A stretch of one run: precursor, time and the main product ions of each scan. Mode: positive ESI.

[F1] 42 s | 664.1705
**TOP, > 50 %** 566.1943 437.1521
**HIGH, 15–50 %** 567.1998 622.0281 293.0981 664.1725 535.1305 438.1554
**MID, 4–15 %** 568.2003 177.0303 548.1852 259.1127 439.1521 503.1638 491.1641 184.0952 335.0851 325.0965 589.1438 294.1034 231.0424 261.1256 454.1446
**LOW, ≤ 4 %** 175.0516 549.1826 419.1416 209.0082 306.0707 288.0628 233.0450 142.0841 159.0558 504.1653 540.0027 199.0742 357.0807

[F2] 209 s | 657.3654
**TOP, > 50 %** 657.3687
**MID, 4–15 %** 133.0604 86.0953

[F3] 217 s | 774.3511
**TOP, > 50 %** 388.0980 501.1821
**HIGH, 15–50 %** 572.2220 473.1866 273.0711 231.0594 158.0431 389.0988 502.1854
**MID, 4–15 %** 573.2226 86.0975 643.2543 370.0877 455.1760 88.0394 203.0646 203.1375 360.1037 201.1232 474.1943 185.1275 232.0615 324.0829 390.1003 298.1400 143.0810
**LOW, ≤ 4 %** 483.1716 274.0765 300.1548 503.1894 622.0334 229.1176 644.2601 342.1026 274.1708 344.1429

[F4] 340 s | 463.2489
**TOP, > 50 %** 463.2496 433.2035
**HIGH, 15–50 %** 279.1493 434.2081 448.2235 224.1296
**MID, 4–15 %** 406.1642 209.1051 222.0897 461.2531 407.1634 225.1349 421.1761 107.0863 129.0557 289.1342 435.2060 392.1776 123.1137 223.1160 263.2309 280.1492

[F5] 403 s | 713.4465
**TOP, > 50 %** 713.4453
**LOW, ≤ 4 %** 371.1631

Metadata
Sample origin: Mus musculus
Instrument: impact
Method: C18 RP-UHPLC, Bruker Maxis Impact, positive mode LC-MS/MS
